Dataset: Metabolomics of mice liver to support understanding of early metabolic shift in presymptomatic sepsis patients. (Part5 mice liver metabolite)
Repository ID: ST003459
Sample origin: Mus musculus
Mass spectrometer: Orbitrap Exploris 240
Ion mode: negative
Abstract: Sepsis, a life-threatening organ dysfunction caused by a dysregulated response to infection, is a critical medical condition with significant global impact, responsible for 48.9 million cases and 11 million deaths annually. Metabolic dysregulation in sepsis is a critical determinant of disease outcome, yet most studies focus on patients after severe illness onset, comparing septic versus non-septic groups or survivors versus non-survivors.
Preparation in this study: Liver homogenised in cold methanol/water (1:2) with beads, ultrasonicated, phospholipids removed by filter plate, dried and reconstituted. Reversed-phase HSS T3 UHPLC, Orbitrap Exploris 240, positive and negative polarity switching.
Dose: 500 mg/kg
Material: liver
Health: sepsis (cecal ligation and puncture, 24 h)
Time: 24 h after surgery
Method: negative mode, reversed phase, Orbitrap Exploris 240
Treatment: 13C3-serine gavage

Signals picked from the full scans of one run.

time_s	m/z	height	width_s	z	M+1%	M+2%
418	476.273	6.4e4	6	-	-	-
418	493.315	5.5e4	3	-	-	-
419	213.113	1.7e5	3	-	-	-
419	399.262	1.4e5	3	-	-	-
419	667.404	1.4e5	3	-	-	-
419	462.186	1.2e5	3	-	-	-
419	415.220	9.8e4	3	-	-	-
419	763.940	6.4e4	3	2	97	-
420	334.177	2.9e5	3	-	-	-
420	726.405	2.4e5	3	1	39	-
420	587.342	2.1e5	3	1	35	-
420	676.318	2.0e5	3	1	38	-
420	378.217	1.9e5	3	1	16	33
420	127.076	1.6e5	3	-	-	-
420	405.235	1.4e5	4	-	-	-
420	318.192	1.1e5	3	-	-	-
420	199.043	1.1e5	3	-	-	-
420	303.135	1.1e5	3	-	-	-
420	685.487	1.1e5	3	1	34	-
420	752.335	1.0e5	3	2	82	-
420	461.244	9.5e4	3	-	-	-
420	394.181	6.3e4	3	-	-	-
420	540.304	6.1e4	3	-	-	-
420	89.024	3.8e5	9	-	-	-
420	799.404	3.3e5	3	-	-	-
420	350.151	2.3e5	3	-	-	-
420	625.394	2.3e5	3	1	37	-
420	612.268	1.2e5	3	-	-	-
420	500.309	1.2e5	3	-	-	-
420	543.316	1.1e5	3	-	-	-
420	103.040	9.4e4	3	-	-	-
420	611.378	8.7e4	4	1	35	-
420	522.257	8.0e4	3	-	-	-
420	590.245	7.1e4	3	-	-	-
420	842.483	6.9e4	3	-	-	-
420	476.252	6.8e4	4	1	41	-
420	530.283	6.4e4	3	-	-	-
420	196.025	6.4e4	3	-	-	-
420	543.263	6.2e4	3	-	-	-
420	163.040	6.1e4	3	-	-	-
420	927.463	5.7e4	3	-	-	-
420	539.248	5.1e4	3	-	-	-
421	429.272	3.5e5	3	1	30	-
421	244.985	2.0e5	4	-	-	-
421	629.363	1.8e5	3	-	-	-
421	415.235	1.7e5	3	-	-	-
421	137.024	1.2e5	3	-	-	-
421	520.277	1.1e5	3	-	-	-
421	180.989	9.8e4	5	-	-	-
421	468.283	8.7e4	3	-	-	-
421	644.345	7.7e4	3	-	-	-
421	688.299	7.4e4	3	-	-	-
421	700.352	7.0e4	2	1	55	-
421	567.352	6.9e4	4	-	-	-
421	408.196	6.4e4	3	-	-	-
421	536.288	6.0e4	3	-	-	-
422	559.293	3.0e5	3	-	-	-
422	439.293	1.9e5	3	1	17	-
422	229.108	1.8e5	3	-	-	-
422	881.489	1.2e5	3	1	69	-
422	601.300	8.0e4	3	-	-	-
422	102.949	3.2e5	7	-	-	-
422	410.189	2.6e5	5	-	-	-
422	800.425	1.4e5	3	-	-	-
422	749.432	9.6e4	3	-	-	-
422	225.008	6.6e4	3	-	-	-
422	440.220	5.9e4	3	1	34	-
422	660.807	5.7e4	3	-	-	-
422	241.054	5.5e4	3	-	-	-
423	556.336	1.6e5	3	-	-	-
423	157.087	1.0e5	3	-	-	-
423	717.460	8.2e4	3	1	45	-
423	611.342	7.4e4	3	-	-	-
423	445.247	6.2e4	8	-	-	-
424	563.234	3.2e5	3	1	24	-
424	376.224	3.0e5	7	1	24	-
424	449.241	2.9e5	3	1	26	-
424	485.217	1.8e5	3	-	-	-
424	399.225	1.7e5	3	-	-	-
424	624.323	1.7e5	3	-	-	-
424	510.331	1.5e5	3	-	-	-
424	546.308	1.4e5	3	-	-	-
424	495.247	1.4e5	3	-	-	-
424	380.196	1.2e5	3	-	-	-
424	458.212	1.1e5	3	-	-	-
424	390.225	1.1e5	3	-	-	-
424	512.237	1.1e5	3	-	-	-
424	573.326	9.6e4	3	-	-	-
424	497.335	7.5e4	3	-	-	-
424	831.428	7.4e4	3	-	-	-
424	692.327	6.5e4	4	-	-	-
424	569.314	5.4e4	3	-	-	-
424	490.268	3.3e5	3	1	32	-
424	102.949	3.0e5	5	-	-	-
424	392.183	2.6e5	3	1	22	-
424	398.172	2.5e5	3	-	-	-
424	561.255	2.5e5	4	1	28	-
424	463.220	2.3e5	3	1	22	-
424	405.215	2.3e5	3	-	-	-
424	437.208	1.9e5	5	1	19	-
424	483.239	1.8e5	4	1	25	28
424	447.262	1.7e5	5	1	29	-
424	217.108	7.8e4	5	-	-	-
424	182.989	7.3e4	9	-	-	-
424	514.325	7.0e4	3	-	-	-
424	285.080	6.9e4	3	-	-	-
424	835.376	6.7e4	3	-	-	-
424	478.181	6.3e4	3	-	-	-
424	487.306	5.4e4	3	-	-	-
425	461.244	1.8e5	3	1	27	-
425	348.193	1.8e5	3	-	-	-
425	415.235	1.6e5	3	1	22	-
425	412.186	1.2e5	5	1	22	-
426	645.212	3.5e5	3	1	33	39
426	655.241	2.5e5	3	1	32	-
426	825.420	2.4e5	3	2	72	-
426	493.267	2.3e5	4	1	26	-
426	672.231	2.3e5	3	1	25	-
426	723.228	2.1e5	3	1	31	-
426	510.258	1.2e5	4	1	32	-
426	230.986	1.1e5	3	-	-	-
426	144.045	1.1e5	3	-	-	-
426	668.219	8.6e4	3	-	-	-
426	492.197	8.6e4	3	-	-	-
426	255.088	8.4e4	3	-	-	-
426	783.907	6.8e4	3	-	-	-
426	406.199	6.7e4	3	-	-	-
426	754.908	5.5e4	3	2	99	-
426	417.215	5.2e4	3	-	-	-
426	227.093	3.7e5	3	-	-	-
426	261.134	3.7e5	3	1	13	-
426	585.258	1.6e5	3	-	-	-
426	146.961	9.1e4	135	-	-	-
426	507.243	9.0e4	3	-	-	-
426	488.252	8.1e4	5	1	32	-
426	711.443	6.7e4	3	-	-	-
427	751.397	2.1e5	3	2	79	-
427	408.196	1.8e5	3	-	-	-
427	754.401	1.8e5	4	1	31	16
427	962.009	1.1e5	3	2	106	-
427	696.893	9.8e4	3	2	94	-
427	627.355	6.7e4	3	-	-	-
427	881.484	6.1e4	3	-	-	-
428	666.420	6.7e4	3	1	40	-
428	532.281	5.3e4	4	-	-	-
428	200.129	5.2e4	3	-	-	-
428	303.138	1.7e5	3	-	-	-
428	557.281	1.6e5	3	-	-	-
428	451.166	1.1e5	3	-	-	-
428	584.292	1.1e5	3	-	-	-
428	541.285	1.0e5	3	-	-	-
428	516.305	9.4e4	4	-	-	-
428	473.298	9.2e4	4	1	21	-
428	479.265	9.1e4	3	-	-	-
428	475.260	8.2e4	3	-	-	-
428	427.293	7.7e4	4	-	-	-
428	213.015	5.5e4	4	-	-	-
428	253.145	5.4e4	3	-	-	-
428	457.304	5.3e4	4	-	-	-
429	552.320	1.6e5	3	1	32	-
429	506.277	1.1e5	3	1	31	-
429	533.295	6.1e4	3	-	-	-
430	591.316	3.6e5	3	1	28	-
430	908.457	1.8e5	3	1	53	19
430	486.207	1.3e5	3	-	-	-
430	358.198	1.1e5	3	-	-	-
430	243.124	6.5e4	5	-	-	-
430	404.204	5.6e4	3	-	-	-
430	485.223	3.2e5	3	1	14	-
430	102.949	3.0e5	3	-	-	-
430	407.207	2.5e5	3	1	16	31
430	371.230	2.5e5	3	-	-	-
430	552.214	1.8e5	3	1	33	-
430	434.226	1.7e5	3	-	-	-
430	424.243	1.6e5	3	-	-	-
430	490.217	1.5e5	3	-	-	-
430	456.180	1.4e5	3	-	-	-
430	492.231	1.1e5	3	-	-	-
430	588.191	1.0e5	2	-	-	-
430	666.207	9.7e4	3	-	-	-
430	598.219	8.3e4	3	-	-	-
430	615.209	6.6e4	3	-	-	-
430	455.172	6.3e4	3	-	-	-
430	412.201	5.8e4	3	-	-	-
430	518.299	5.2e4	3	-	-	-
431	415.237	2.6e5	3	1	21	89
431	861.975	9.2e4	3	2	90	-
431	195.103	8.9e4	3	-	-	-
431	151.113	7.3e4	3	-	-	-
431	219.066	5.2e4	3	-	-	-
432	413.277	1.8e5	3	1	25	-
432	621.305	1.7e5	3	-	-	-
432	694.375	1.2e5	3	2	65	-
432	732.340	8.0e4	3	1	36	-
432	514.288	7.1e4	3	-	-	-
432	388.245	6.5e4	3	-	-	-
432	570.333	1.4e5	3	1	24	-
432	410.208	1.1e5	3	-	-	-
432	335.111	8.2e4	3	-	-	-
432	386.230	6.4e4	5	-	-	-
432	529.228	5.4e4	3	-	-	-
432	415.256	5.2e4	4	-	-	-
433	173.082	1.2e5	4	-	-	-
433	319.130	7.1e4	3	-	-	-
434	211.098	3.6e5	5	1	12	-
434	520.191	1.2e5	3	-	-	-
434	185.082	2.0e5	4	-	-	-
434	183.005	1.3e5	3	-	-	-
434	167.108	1.0e5	4	-	-	-
434	360.239	6.9e4	3	-	-	-
435	730.382	2.0e5	3	1	40	-
435	720.353	1.4e5	3	-	-	-
435	249.032	1.3e5	3	-	-	-
435	400.246	1.2e5	3	-	-	-
435	674.366	1.1e5	3	1	46	-
435	798.370	1.1e5	3	-	-	-
435	747.373	1.0e5	3	-	-	-
435	910.526	9.5e4	3	1	41	-
435	557.331	8.4e4	3	-	-	-
435	354.240	8.4e4	3	-	-	-
435	603.336	7.3e4	3	-	-	-
435	447.262	7.2e4	5	1	20	-
435	752.382	6.7e4	3	-	-	-
435	638.389	6.4e4	3	-	-	-
435	732.393	6.3e4	3	-	-	-
435	722.351	5.3e4	3	-	-	-
436	611.414	2.1e5	3	1	36	-
436	309.963	1.5e5	3	-	-	-
436	356.219	1.2e5	3	-	-	-
436	243.124	7.3e4	5	-	-	-
436	504.233	6.6e4	4	-	-	-
436	486.273	1.6e5	3	1	30	-
436	746.429	7.9e4	2	-	-	-
436	299.096	6.0e4	3	-	-	-
436	680.436	5.5e4	3	-	-	-
436	270.020	5.2e4	3	-	-	-
437	241.039	2.7e5	3	-	-	-
437	125.097	1.7e5	3	-	-	-
437	339.956	1.2e5	3	-	-	-
437	429.251	1.2e5	5	1	23	-
437	224.027	8.7e4	3	-	-	-
437	209.079	7.9e4	3	-	-	-
437	225.025	7.7e4	3	-	-	-
437	287.023	7.3e4	3	-	-	-
437	102.934	5.1e4	3	-	-	-
438	102.949	2.8e5	15	-	-	-
439	424.225	1.1e5	3	1	31	-
439	487.314	7.7e4	3	-	-	-
439	526.304	6.1e4	3	1	27	-
439	255.070	5.9e4	3	-	-	-
439	441.309	5.5e4	3	-	-	-
440	402.261	9.0e4	4	1	22	-
440	525.272	8.5e4	3	-	-	-
440	271.166	7.7e4	3	-	-	-
440	824.931	1.7e5	3	2	81	-
440	717.395	9.9e4	3	1	36	-
440	145.087	8.7e4	3	-	-	-
440	759.878	7.1e4	3	2	75	-
441	303.145	9.0e4	3	-	-	-
442	214.145	2.5e5	3	-	-	-
442	501.159	8.6e4	3	-	-	-
443	236.096	3.7e5	3	-	-	-
443	334.191	3.6e5	3	1	17	33
443	465.182	1.9e5	3	1	28	-
443	371.255	1.2e5	3	-	-	-
443	511.187	1.0e5	3	-	-	-
443	255.062	8.4e4	3	-	-	-
443	579.175	7.8e4	3	-	-	-
443	528.178	6.6e4	3	-	-	-
443	499.314	5.4e4	3	-	-	-
443	357.196	5.2e4	3	-	-	-
444	625.430	3.2e5	3	1	36	-
444	671.436	2.2e5	3	1	34	-
444	241.073	1.8e5	3	-	-	-
444	241.039	1.6e5	3	-	-	-
444	224.027	8.7e4	3	-	-	-
444	388.228	6.1e4	4	-	-	-
444	739.423	5.9e4	4	-	-	-
444	225.025	5.5e4	3	-	-	-
444	457.303	5.2e4	3	-	-	-
444	185.082	1.3e5	3	-	-	-
444	434.233	1.2e5	4	1	18	-
444	661.407	6.0e4	3	-	-	-
445	599.274	3.5e5	3	-	-	-
445	521.258	2.9e5	3	-	-	-
445	548.277	2.3e5	3	-	-	-
445	523.254	1.0e5	3	-	-	-
446	813.456	9.2e4	3	-	-	-
446	210.077	8.4e4	3	-	-	-
446	213.113	5.6e4	4	-	-	-
447	243.172	6.0e4	4	-	-	-
447	251.129	5.8e4	3	-	-	-
447	299.027	2.9e5	3	-	-	-
447	300.026	6.2e4	3	-	-	-
448	416.277	3.8e5	3	1	23	-
448	370.271	2.0e5	3	-	-	-
448	386.230	6.0e4	3	-	-	-
449	102.949	2.4e5	5	-	-	-
449	165.979	2.0e5	3	-	-	-
449	159.103	6.6e4	3	-	-	-
451	512.270	7.7e4	3	1	36	-
451	168.103	6.0e4	3	-	-	-
451	655.368	7.4e4	3	-	-	-
451	435.958	7.2e4	3	-	-	-
451	514.285	5.4e4	4	-	-	-
452	185.118	1.0e5	3	-	-	-
452	269.085	6.5e4	3	-	-	-
452	701.373	5.2e4	3	-	-	-
453	188.951	9.5e4	3	-	-	-
453	294.065	6.2e4	3	-	-	-
453	190.949	6.0e4	3	-	-	-
453	144.962	5.3e4	3	-	-	-
453	228.160	3.4e5	3	1	14	-
454	417.213	1.0e5	3	-	-	-
454	416.240	5.7e4	3	-	-	-
455	250.976	2.1e5	3	-	-	-
455	134.987	1.3e5	3	-	-	-
455	384.861	7.3e4	61	-	-	-
455	345.155	1.5e5	3	-	-	-
455	287.150	7.6e4	3	-	-	-
455	152.035	6.8e4	3	-	-	-
458	251.096	6.7e4	3	-	-	-
458	221.082	9.7e4	4	-	-	-
461	431.229	2.8e5	3	1	25	-
461	345.228	2.3e5	3	-	-	-
462	329.086	1.9e5	3	-	-	-
462	415.234	6.9e4	3	-	-	-
463	199.134	2.5e5	3	-	-	-
463	283.101	7.0e4	4	-	-	-
463	102.934	5.7e4	11	-	-	-
464	173.118	1.2e5	4	-	-	-
464	387.099	1.2e5	3	-	-	-
464	223.028	1.1e5	3	-	-	-
464	342.101	5.8e4	3	-	-	-
464	429.051	5.5e4	3	-	-	-
464	298.047	2.2e5	3	-	-	-
464	249.113	1.7e5	4	1	14	-
464	281.027	1.5e5	3	-	-	-
464	299.044	1.4e5	3	-	-	-
464	227.129	1.3e5	3	-	-	-
464	315.058	1.1e5	3	-	-	-
464	329.233	9.6e4	7	-	-	-
464	295.155	6.5e4	2	-	-	-
465	421.227	1.1e5	32	-	-	-
466	426.968	1.2e5	3	-	-	-
466	348.220	8.1e4	3	-	-	-
466	416.207	7.5e4	3	-	-	-
466	609.125	9.1e4	3	-	-	-
467	253.145	1.5e5	3	-	-	-
467	209.155	5.9e4	4	-	-	-
467	442.167	5.3e4	23	-	-	-
468	459.980	1.3e5	3	-	-	-
468	462.878	1.3e5	33	-	-	-
468	211.134	5.8e4	7	-	-	-
468	301.166	5.3e4	6	-	-	-
468	193.087	1.4e5	3	-	-	-
469	102.934	5.9e4	7	-	-	-
469	396.960	2.4e5	3	1	31	-
469	381.987	1.9e5	3	-	-	-
469	451.970	1.0e5	2	-	-	-
469	173.118	8.2e4	3	-	-	-
469	370.003	7.7e4	3	-	-	-
469	309.173	6.2e4	5	-	-	-
470	471.837	6.6e4	41	-	-	-
471	229.145	1.6e5	4	-	-	-
471	315.229	9.6e4	3	-	-	-
472	608.809	1.2e5	75	-	-	-
472	91.912	6.0e4	12	-	-	-
473	514.285	2.0e5	3	1	24	-
473	396.891	9.3e4	60	-	-	-
473	435.206	7.3e4	3	-	-	-
473	470.838	7.1e4	61	-	-	-
473	102.933	6.3e4	7	-	-	-
473	622.707	5.5e4	43	-	-	-
474	488.238	3.4e5	3	-	-	-
474	315.182	1.4e5	5	-	-	-
475	371.901	8.4e4	70	-	-	-
476	133.907	8.8e4	8	-	-	-
476	686.752	7.8e4	64	-	-	-
477	530.867	7.2e4	68	-	-	-
477	462.805	8.4e4	77	-	-	-
477	589.762	5.9e4	60	-	-	-
477	362.941	5.7e4	74	-	-	-
478	438.099	2.0e5	3	-	-	-
478	428.070	2.0e5	3	-	-	-
478	407.169	1.8e5	3	-	-	-
478	239.067	1.1e5	5	-	-	-
478	223.134	9.3e4	3	-	-	-
478	236.105	8.3e4	3	-	-	-
478	418.041	6.7e4	3	-	-	-
478	102.934	6.3e4	8	-	-	-
478	587.309	5.8e4	3	-	-	-
479	223.902	7.3e4	12	-	-	-
479	180.067	6.5e4	3	-	-	-
479	571.321	5.9e4	3	-	-	-
479	688.753	5.9e4	26	-	-	-
479	435.206	1.2e5	3	-	-	-
479	133.907	8.1e4	8	-	-	-
481	239.129	3.3e5	3	-	-	-
481	331.249	3.0e5	3	1	16	-
